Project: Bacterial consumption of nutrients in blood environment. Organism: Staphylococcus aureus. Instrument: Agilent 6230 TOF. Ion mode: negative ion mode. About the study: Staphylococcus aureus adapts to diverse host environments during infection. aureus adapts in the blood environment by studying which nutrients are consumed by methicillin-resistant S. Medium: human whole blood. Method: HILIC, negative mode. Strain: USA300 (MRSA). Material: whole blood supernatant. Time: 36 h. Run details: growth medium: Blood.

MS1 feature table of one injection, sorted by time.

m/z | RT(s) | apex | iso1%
204.087 | 545 | 6.6e3 | -
696.791 | 545 | 6.5e3 | -
458.869 | 545 | 6.3e3 | -
1021.662 | 546 | 1.2e4 | -
1038.007 | 546 | 8.5e3 | -
253.095 | 546 | 7.5e3 | -
1022.237 | 546 | 6.4e3 | -
1022.688 | 547 | 8.5e3 | 65
474.843 | 547 | 7.5e3 | -
610.817 | 548 | 9.2e3 | -
694.777 | 548 | 8.5e3 | -
90.141 | 548 | 8.0e3 | -
642.775 | 553 | 6.2e3 | -
198.011 | 554 | 1.2e4 | -
396.972 | 554 | 9.0e3 | -
366.138 | 555 | 2.3e4 | 23
253.093 | 555 | 1.4e4 | -
548.921 | 555 | 9.3e3 | -
496.907 | 555 | 9.2e3 | -
768.853 | 555 | 9.1e3 | -
616.907 | 555 | 8.3e3 | -
464.961 | 555 | 6.7e3 | -
298.151 | 556 | 1.7e4 | -
181.977 | 556 | 1.4e4 | -
480.934 | 556 | 1.2e4 | -
632.881 | 556 | 1.1e4 | -
1021.626 | 556 | 1.1e4 | -
700.867 | 556 | 1.0e4 | -
480.132 | 556 | 9.1e3 | -
784.827 | 556 | 9.1e3 | -
260.998 | 557 | 2.4e4 | -
564.895 | 557 | 1.1e4 | -
351.090 | 557 | 1.0e4 | -
716.842 | 557 | 8.8e3 | -
207.087 | 557 | 8.7e3 | -
800.802 | 557 | 7.7e3 | -
936.774 | 557 | 6.3e3 | -
276.974 | 558 | 1.5e4 | -
328.985 | 558 | 1.5e4 | -
344.961 | 558 | 1.4e4 | -
269.087 | 558 | 1.3e4 | -
412.946 | 558 | 1.2e4 | -
331.001 | 558 | 1.1e4 | -
648.854 | 558 | 8.5e3 | -
580.869 | 558 | 7.4e3 | -
428.920 | 558 | 7.2e3 | -
868.787 | 558 | 7.1e3 | -
194.977 | 558 | 6.5e3 | -
664.828 | 558 | 6.2e3 | -
301.068 | 559 | 1.2e4 | -
498.913 | 559 | 7.0e3 | -
732.815 | 559 | 6.6e3 | -
250.127 | 560 | 6.9e3 | -
1021.652 | 562 | 1.0e4 | -
874.730 | 562 | 6.6e3 | -
154.974 | 563 | 1.3e4 | -
349.102 | 563 | 9.0e3 | -
362.940 | 563 | 6.2e3 | -
234.102 | 565 | 1.0e4 | -
654.795 | 567 | 9.1e3 | -
332.989 | 568 | 1.0e4 | -
956.687 | 568 | 7.1e3 | -
778.738 | 569 | 6.8e3 | -
223.078 | 570 | 1.0e4 | -
780.737 | 570 | 6.3e3 | -
1024.672 | 571 | 6.8e3 | -
722.781 | 572 | 7.6e3 | -
737.759 | 572 | 6.2e3 | -
248.038 | 573 | 6.4e3 | -
794.714 | 574 | 7.9e3 | -
738.752 | 575 | 9.0e3 | -
806.739 | 575 | 7.8e3 | -
862.699 | 575 | 6.5e3 | -
1037.996 | 577 | 6.5e3 | -
1024.664 | 577 | 6.2e3 | -
940.679 | 578 | 6.9e3 | -
972.660 | 578 | 6.6e3 | -
820.714 | 579 | 1.3e4 | -
888.698 | 579 | 1.2e4 | -
223.071 | 579 | 8.8e3 | -
586.805 | 579 | 8.1e3 | -
710.753 | 580 | 8.0e3 | -
890.701 | 580 | 6.8e3 | -
181.978 | 582 | 1.4e4 | -
670.767 | 582 | 9.1e3 | -
1018.656 | 582 | 6.4e3 | -
251.098 | 584 | 7.0e3 | -
949.669 | 585 | 1.4e4 | 65
904.676 | 585 | 8.7e3 | -
1017.656 | 586 | 9.5e3 | -
340.232 | 586 | 7.7e3 | -
878.675 | 586 | 6.5e3 | -
220.947 | 587 | 8.9e3 | -
1038.005 | 587 | 7.9e3 | -
90.144 | 588 | 8.8e3 | -
600.779 | 589 | 1.8e4 | -
145.966 | 589 | 1.5e4 | -
296.099 | 590 | 1.7e4 | -
752.728 | 590 | 1.4e4 | 40
364.087 | 592 | 2.0e4 | -
822.715 | 592 | 7.0e3 | -
251.101 | 592 | 6.4e3 | -
364.869 | 593 | 2.9e4 | -
220.944 | 593 | 9.5e3 | -
406.855 | 593 | 7.7e3 | -
211.085 | 595 | 1.1e4 | -
616.755 | 595 | 8.4e3 | -
602.780 | 595 | 7.6e3 | -
212.919 | 596 | 3.4e4 | -
516.818 | 596 | 2.3e4 | -
668.766 | 596 | 1.9e4 | -
152.956 | 596 | 6.3e3 | -
194.101 | 597 | 2.5e4 | -
684.741 | 597 | 1.3e4 | -
450.830 | 597 | 8.6e3 | -
770.708 | 597 | 7.4e3 | -
686.744 | 597 | 6.8e3 | -
438.804 | 597 | 6.7e3 | -
838.692 | 597 | 6.6e3 | -
301.000 | 598 | 2.6e4 | -
248.040 | 598 | 7.8e3 | -
251.099 | 599 | 7.6e3 | -
940.666 | 599 | 6.3e3 | -
872.722 | 599 | 6.3e3 | -
145.968 | 600 | 2.0e4 | -
223.043 | 600 | 7.4e3 | -
220.946 | 601 | 1.0e4 | -
920.656 | 601 | 8.8e3 | -
296.882 | 602 | 1.8e4 | -
242.021 | 602 | 6.9e3 | -
464.807 | 602 | 6.9e3 | -
532.792 | 603 | 1.3e4 | -
380.843 | 603 | 1.2e4 | -
302.999 | 604 | 1.1e4 | -
154.977 | 605 | 1.1e4 | -
836.690 | 605 | 1.1e4 | -
754.730 | 605 | 8.1e3 | -
105.960 | 605 | 7.1e3 | -
339.227 | 606 | 2.4e4 | 30
138.019 | 606 | 1.8e4 | -
507.338 | 606 | 1.3e4 | -
768.705 | 606 | 9.5e3 | -
177.064 | 606 | 8.0e3 | -
742.705 | 606 | 7.5e3 | -
728.729 | 606 | 6.9e3 | -
674.717 | 607 | 6.8e3 | -
534.793 | 607 | 6.4e3 | -
852.666 | 607 | 6.3e3 | -
403.263 | 608 | 3.2e4 | 32
448.830 | 608 | 1.9e4 | -
198.946 | 608 | 1.5e4 | -
590.754 | 608 | 7.2e3 | -
674.723 | 608 | 6.9e3 | -
378.102 | 609 | 2.4e4 | -
1021.646 | 609 | 1.1e4 | -
264.109 | 609 | 9.2e3 | -
366.868 | 609 | 8.5e3 | -
251.101 | 609 | 6.9e3 | -
1022.600 | 610 | 7.8e3 | -
508.789 | 610 | 6.6e3 | -
919.661 | 610 | 6.3e3 | -
275.159 | 610 | 6.2e3 | -
216.021 | 611 | 6.6e3 | -
310.115 | 612 | 1.4e4 | -
810.691 | 612 | 8.2e3 | -
660.744 | 612 | 6.6e3 | -
726.729 | 613 | 8.7e3 | -
700.720 | 613 | 6.6e3 | -
237.087 | 614 | 2.6e4 | -
515.388 | 614 | 7.5e3 | -
812.693 | 614 | 6.2e3 | -
151.050 | 615 | 2.3e4 | -
301.068 | 615 | 1.4e4 | -
579.379 | 615 | 1.1e4 | 41
650.516 | 615 | 9.5e3 | -
112.039 | 616 | 2.7e4 | -
226.059 | 616 | 7.8e3 | -
826.671 | 616 | 7.0e3 | -
99.972 | 616 | 6.8e3 | -
220.946 | 617 | 1.2e4 | -
506.791 | 617 | 9.4e3 | -
157.010 | 617 | 6.3e3 | -
156.962 | 618 | 6.9e3 | -
202.892 | 618 | 6.2e3 | -
581.524 | 620 | 1.2e4 | -
561.394 | 620 | 6.8e3 | -
758.687 | 620 | 6.2e3 | -
136.986 | 621 | 1.8e4 | -
747.492 | 621 | 9.0e3 | -
354.842 | 621 | 8.3e3 | -
204.088 | 621 | 7.7e3 | -
66.000 | 621 | 6.8e3 | -
574.322 | 622 | 3.2e4 | -
649.512 | 622 | 2.2e4 | -
422.829 | 623 | 9.2e3 | -
251.100 | 623 | 7.2e3 | -
940.641 | 623 | 6.8e3 | -
424.827 | 624 | 6.7e3 | -
301.995 | 625 | 6.5e3 | -
575.327 | 626 | 1.1e4 | -
